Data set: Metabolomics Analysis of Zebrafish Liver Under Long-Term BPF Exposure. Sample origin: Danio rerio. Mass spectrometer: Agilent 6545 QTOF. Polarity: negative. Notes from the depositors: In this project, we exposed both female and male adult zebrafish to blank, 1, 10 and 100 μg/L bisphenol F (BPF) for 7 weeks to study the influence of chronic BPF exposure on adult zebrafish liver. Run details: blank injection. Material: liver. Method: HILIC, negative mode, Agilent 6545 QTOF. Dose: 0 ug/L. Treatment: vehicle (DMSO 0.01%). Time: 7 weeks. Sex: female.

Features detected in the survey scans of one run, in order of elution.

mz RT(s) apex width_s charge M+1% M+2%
324.976 972 2.9e2 9 - - -
84.990 975 3.3e2 13 - - -
983.994 984 3.3e2 46 - - -
182.989 986 3.5e2 31 - - -
324.976 988 2.7e2 8 - - -
195.991 995 3.5e2 36 - - -
324.976 996 2.9e2 12 - - -
444.971 1002 3.7e2 32 - - -
102.975 1002 2.8e2 14 - - -
490.962 1009 3.2e2 11 - - -
265.035 1009 3.1e2 21 - - -
415.025 1012 2.4e2 5 - - -
983.994 1014 3.1e2 100 - - -
195.991 1022 3.4e2 6 - - -
182.988 1028 2.7e2 12 - - -
102.975 1029 2.9e2 10 - - -
490.962 1035 2.5e2 11 - - -
248.972 1064 3.1e2 8 - - -
265.035 1069 2.9e2 10 - - -
84.990 1073 3.5e2 23 - - -
490.962 1080 3.2e2 40 - - -
245.988 1089 2.7e2 7 - - -
324.976 1094 2.5e2 16 - - -
195.992 1099 3.9e2 22 - - -
245.989 1101 2.6e2 6 - - -
280.983 1109 3.3e2 16 - - -
102.975 1111 3.8e2 28 - - -
245.989 1112 2.3e2 6 - - -
265.034 1114 2.7e2 8 - - -
983.994 1131 3.1e2 28 - - -
195.991 1134 3.0e2 14 - - -
324.976 1158 2.4e2 13 - - -
248.972 1176 4.2e2 115 - - -
84.990 1176 3.3e2 53 - - -
324.976 1179 2.6e2 6 - - -
280.983 1196 3.5e2 36 - - -
102.976 1201 2.7e2 13 - - -
84.990 1209 3.3e2 43 - - -
490.961 1210 3.1e2 17 - - -
490.961 1236 2.5e2 7 - - -
94.995 1239 3.3e2 10 - - -
265.034 1241 3.2e2 7 - - -
248.972 1241 3.0e2 41 - - -
84.991 1243 3.3e2 8 - - -
195.991 1245 3.3e2 29 - - -
324.976 1252 2.5e2 15 - - -
102.975 1259 3.2e2 18 - - -
490.962 1261 2.6e2 23 - - -
280.983 1262 3.2e2 7 - - -
84.990 1266 3.0e2 17 - - -
94.995 1266 3.0e2 16 - - -
324.976 1277 2.8e2 7 - - -
983.993 1280 3.6e2 215 - - -
280.983 1287 2.8e2 14 - - -
195.991 1301 2.6e2 29 - - -
280.983 1317 3.1e2 14 - - -
324.976 1320 3.1e2 14 - - -
94.995 1337 3.2e2 7 - - -
84.990 1339 3.2e2 28 - - -
280.983 1343 2.4e2 11 - - -
265.034 1348 2.9e2 6 - - -
490.962 1354 2.2e2 7 - - -
102.976 1365 3.0e2 9 - - -
195.991 1365 3.0e2 23 - - -
280.984 1365 2.7e2 14 - - -
248.972 1371 3.7e2 139 - - -
490.962 1372 2.4e2 5 - - -
84.990 1383 3.5e2 21 - - -
967.004 1396 3.1e2 26 - - -
102.975 1399 2.7e2 10 - - -
956.976 1399 2.5e2 8 - - -
490.962 1402 2.5e2 8 - - -
84.990 1404 3.4e2 34 - - -
280.983 1414 2.5e2 7 - - -
94.995 1417 3.0e2 17 - - -
